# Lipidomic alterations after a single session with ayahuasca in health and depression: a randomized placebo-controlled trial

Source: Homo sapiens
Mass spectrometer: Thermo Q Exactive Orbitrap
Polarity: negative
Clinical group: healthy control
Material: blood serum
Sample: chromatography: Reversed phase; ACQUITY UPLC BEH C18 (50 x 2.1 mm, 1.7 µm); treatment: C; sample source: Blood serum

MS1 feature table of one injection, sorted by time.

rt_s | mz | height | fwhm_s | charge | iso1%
316 | 283.1916 | 7.6e4 | 16 | - | -
317 | 415.2337 | 8.2e4 | 19 | - | -
319 | 146.9719 | 1.3e5 | 16 | - | -
320 | 393.9047 | 8.0e4 | 4 | - | -
321 | 375.2936 | 7.7e4 | 27 | - | -
322 | 163.0401 | 9.2e4 | 119 | - | -
323 | 216.9888 | 1.3e5 | 24 | - | -
323 | 470.2607 | 1.2e5 | 14 | - | -
323 | 457.9983 | 9.7e4 | 12 | - | -
323 | 176.9809 | 9.5e4 | 25 | - | -
323 | 255.1239 | 9.1e4 | 32 | - | -
324 | 520.2816 | 2.9e5 | 9 | - | -
324 | 125.9000 | 1.2e5 | 7 | - | -
324 | 118.0411 | 1.1e5 | 106 | - | -
324 | 186.1136 | 8.9e4 | 123 | - | -
324 | 142.0121 | 8.2e4 | 19 | - | -
325 | 136.8630 | 1.2e5 | 10 | - | -
325 | 402.9965 | 1.0e5 | 6 | - | -
325 | 155.1076 | 1.0e5 | 12 | - | -
325 | 261.1344 | 9.0e4 | 15 | - | -
325 | 229.1443 | 8.8e4 | 91 | - | -
325 | 418.3252 | 8.1e4 | 8 | - | -
326 | 591.2796 | 3.8e5 | 7 | 1 | 52
326 | 585.5095 | 2.4e5 | 5 | - | -
326 | 213.0257 | 2.3e5 | 9 | - | -
326 | 496.3134 | 1.8e5 | 11 | - | -
326 | 453.2890 | 1.7e5 | 10 | - | -
326 | 531.2842 | 1.7e5 | 5 | - | -
326 | 616.3263 | 1.5e5 | 4 | - | -
326 | 304.9642 | 1.4e5 | 10 | - | -
326 | 327.1809 | 1.4e5 | 10 | - | -
326 | 215.1288 | 1.4e5 | 12 | - | -
326 | 216.9162 | 1.3e5 | 19 | - | -
326 | 183.0331 | 1.2e5 | 10 | - | -
326 | 159.1026 | 1.2e5 | 89 | - | -
326 | 145.0869 | 1.1e5 | 9 | - | -
326 | 413.2203 | 1.1e5 | 11 | - | -
326 | 169.0169 | 1.1e5 | 14 | - | -
326 | 417.2493 | 9.9e4 | 5 | - | -
326 | 287.1505 | 9.1e4 | 6 | - | -
326 | 225.1133 | 9.0e4 | 48 | - | -
326 | 313.2383 | 8.6e4 | 3 | - | -
326 | 301.0776 | 8.0e4 | 57 | - | -
326 | 331.1763 | 7.7e4 | 46 | - | -
326 | 389.4928 | 3.1e5 | 6 | - | -
326 | 389.0848 | 3.0e5 | 6 | - | -
326 | 471.2817 | 2.8e5 | 9 | - | -
326 | 312.1721 | 2.3e5 | 7 | - | -
326 | 265.1480 | 2.0e5 | 7 | - | -
326 | 300.0812 | 1.6e5 | 10 | - | -
326 | 241.1445 | 1.4e5 | 26 | - | -
326 | 510.3289 | 1.3e5 | 10 | - | -
326 | 149.0094 | 1.3e5 | 4 | - | -
326 | 113.0609 | 1.3e5 | 7 | - | -
326 | 139.0070 | 1.2e5 | 8 | - | -
326 | 319.0335 | 1.2e5 | 9 | - | -
326 | 661.5262 | 1.2e5 | 5 | - | -
326 | 377.0042 | 1.0e5 | 5 | - | -
326 | 245.1030 | 1.0e5 | 20 | - | -
326 | 449.0975 | 9.5e4 | 5 | - | -
326 | 194.9281 | 9.3e4 | 137 | - | -
326 | 523.3304 | 9.0e4 | 4 | - | -
326 | 371.1708 | 8.9e4 | 33 | - | -
326 | 415.2337 | 8.6e4 | 14 | - | -
326 | 407.2655 | 8.5e4 | 46 | - | -
326 | 431.0294 | 8.3e4 | 6 | - | -
326 | 253.1446 | 7.8e4 | 19 | - | -
327 | 377.0582 | 4.2e5 | 7 | 1 | 21
327 | 390.3143 | 3.8e5 | 5 | - | -
327 | 392.2656 | 3.1e5 | 7 | 1 | 28
327 | 141.0112 | 2.7e5 | 10 | - | -
327 | 513.3027 | 2.5e5 | 7 | - | -
327 | 507.3541 | 2.3e5 | 9 | - | -
327 | 445.2571 | 2.1e5 | 5 | - | -
327 | 613.5409 | 1.6e5 | 3 | - | -
327 | 514.3047 | 1.5e5 | 7 | - | -
327 | 302.9991 | 1.4e5 | 34 | - | -
327 | 412.9804 | 1.2e5 | 4 | - | -
327 | 246.9944 | 1.1e5 | 21 | - | -
327 | 259.1189 | 1.1e5 | 10 | - | -
327 | 157.0505 | 1.1e5 | 24 | - | -
327 | 512.8387 | 1.0e5 | 7 | - | -
327 | 243.1601 | 8.5e4 | 43 | - | -
327 | 327.2543 | 8.3e4 | 13 | - | -
328 | 134.8650 | 2.3e5 | 10 | - | -
328 | 228.0452 | 1.9e5 | 13 | - | -
328 | 430.9912 | 1.6e5 | 4 | - | -
328 | 224.0234 | 1.5e5 | 14 | - | -
328 | 141.0624 | 1.4e5 | 7 | - | -
328 | 257.1031 | 1.3e5 | 14 | - | -
328 | 689.5574 | 1.2e5 | 7 | - | -
328 | 185.0278 | 1.1e5 | 5 | - | -
328 | 378.9851 | 1.0e5 | 52 | - | -
328 | 479.3229 | 9.8e4 | 6 | - | -
328 | 344.9989 | 9.8e4 | 45 | - | -
328 | 552.3304 | 9.4e4 | 13 | - | -
328 | 202.9968 | 8.9e4 | 9 | - | -
328 | 117.0558 | 8.9e4 | 60 | - | -
328 | 285.2073 | 8.6e4 | 69 | - | -
329 | 618.2988 | 4.3e5 | 7 | 1 | 50
329 | 490.2505 | 2.5e5 | 9 | - | -
329 | 318.0369 | 1.6e5 | 7 | - | -
329 | 381.3374 | 1.3e5 | 26 | - | -
329 | 173.0455 | 1.2e5 | 20 | - | -
329 | 343.1763 | 1.1e5 | 36 | - | -
329 | 213.1136 | 9.2e4 | 10 | - | -
329 | 423.3847 | 8.9e4 | 36 | - | -
329 | 100.9337 | 8.6e4 | 6 | - | -
329 | 345.1555 | 8.5e4 | 63 | - | -
329 | 299.1866 | 8.5e4 | 12 | - | -
329 | 491.2441 | 4.0e5 | 9 | 1 | 34
329 | 369.3011 | 1.1e5 | 17 | - | -
329 | 141.0244 | 1.1e5 | 15 | - | -
329 | 141.0921 | 1.0e5 | 105 | - | -
329 | 275.0264 | 9.5e4 | 40 | - | -
329 | 389.1827 | 8.7e4 | 11 | - | -
329 | 315.1813 | 8.3e4 | 10 | - | -
330 | 248.0800 | 1.2e5 | 23 | - | -
330 | 125.0432 | 1.0e5 | 109 | - | -
330 | 171.0664 | 8.2e4 | 39 | - | -
331 | 136.8631 | 1.3e5 | 15 | - | -
331 | 142.9098 | 8.7e4 | 29 | - | -
331 | 490.8729 | 8.5e4 | 40 | - | -
331 | 216.9889 | 1.5e5 | 79 | - | -
331 | 336.9518 | 8.9e4 | 7 | - | -
331 | 372.8658 | 8.5e4 | 16 | - | -
332 | 188.9719 | 8.1e4 | 5 | - | -
334 | 186.1136 | 9.5e4 | 96 | - | -
334 | 259.1553 | 7.7e4 | 30 | - | -
334 | 313.1295 | 7.7e4 | 7 | - | -
334 | 243.1238 | 1.4e5 | 6 | - | -
334 | 375.2022 | 8.0e4 | 11 | - | -
335 | 660.3494 | 2.0e5 | 10 | - | -
336 | 431.2285 | 1.0e5 | 62 | - | -
336 | 129.0194 | 8.2e4 | 20 | - | -
337 | 221.8004 | 7.8e4 | 10 | - | -
337 | 564.3305 | 1.5e5 | 9 | 1 | 44
338 | 149.0607 | 8.0e4 | 12 | - | -
339 | 300.2627 | 7.9e4 | 22 | - | -
340 | 364.9280 | 9.2e4 | 29 | - | -
340 | 352.9487 | 8.5e4 | 49 | - | -
340 | 344.9990 | 8.4e4 | 41 | - | -
340 | 286.9510 | 8.3e4 | 10 | - | -
340 | 141.0114 | 2.5e5 | 37 | - | -
340 | 223.7983 | 7.9e4 | 11 | - | -
340 | 139.0070 | 7.7e4 | 4 | - | -
341 | 257.2395 | 9.2e4 | 23 | - | -
341 | 155.1078 | 9.1e4 | 10 | - | -
341 | 213.1135 | 7.6e4 | 18 | - | -
342 | 216.9173 | 1.3e5 | 28 | - | -
342 | 276.9430 | 8.8e4 | 42 | - | -
342 | 364.8891 | 4.5e5 | 152 | - | -
342 | 146.9720 | 1.3e5 | 34 | - | -
342 | 142.0122 | 1.0e5 | 12 | - | -
343 | 415.3066 | 2.4e5 | 7 | - | -
343 | 467.2863 | 2.1e5 | 27 | - | -
343 | 465.3422 | 1.2e5 | 5 | - | -
343 | 125.9001 | 1.1e5 | 38 | - | -
347 | 146.9727 | 1.2e5 | 4 | - | -
347 | 360.1930 | 1.1e5 | 6 | - | -
347 | 336.9519 | 9.0e4 | 32 | - | -
348 | 547.3115 | 9.8e4 | 24 | - | -
349 | 204.0264 | 9.8e4 | 36 | - | -
349 | 203.9827 | 9.1e4 | 179 | - | -
349 | 424.8564 | 9.0e4 | 33 | - | -
349 | 550.8400 | 7.9e4 | 40 | - | -
349 | 387.2025 | 7.8e4 | 6 | - | -
350 | 469.8854 | 1.4e5 | 45 | - | -
351 | 689.5582 | 1.7e5 | 7 | 1 | 56
351 | 140.9863 | 1.0e5 | 86 | - | -
351 | 425.2757 | 9.9e4 | 7 | - | -
351 | 372.8658 | 8.9e4 | 52 | - | -
351 | 301.1658 | 8.0e4 | 23 | - | -
351 | 366.8859 | 2.3e5 | 117 | - | -
351 | 447.2707 | 1.1e5 | 7 | - | -
352 | 217.0882 | 1.4e5 | 24 | - | -
352 | 122.0329 | 9.9e4 | 35 | - | -
352 | 248.0798 | 9.7e4 | 20 | - | -
353 | 421.2994 | 1.3e5 | 8 | - | -
353 | 113.0244 | 8.3e4 | 6 | - | -
353 | 216.9203 | 1.1e5 | 11 | - | -
353 | 270.2523 | 1.1e5 | 55 | - | -
353 | 428.9150 | 8.1e4 | 26 | - | -
353 | 175.0975 | 7.7e4 | 35 | - | -
353 | 253.1444 | 7.6e4 | 24 | - | -
354 | 271.1189 | 9.1e4 | 59 | - | -
354 | 149.0607 | 7.9e4 | 9 | - | -
355 | 146.9612 | 1.0e5 | 7 | - | -
356 | 140.9718 | 1.3e5 | 7 | - | -
356 | 221.9994 | 9.3e4 | 90 | - | -
356 | 219.9991 | 9.1e4 | 7 | - | -
356 | 369.3011 | 8.3e4 | 28 | - | -
356 | 457.9984 | 8.2e4 | 32 | - | -
356 | 327.1807 | 8.6e4 | 51 | - | -
356 | 300.2627 | 8.1e4 | 16 | - | -
357 | 255.1238 | 8.6e4 | 10 | - | -
359 | 257.1396 | 1.2e5 | 24 | - | -
359 | 301.0107 | 9.6e4 | 70 | - | -
359 | 433.9553 | 9.3e4 | 44 | - | -
359 | 188.8976 | 2.0e5 | 115 | - | -
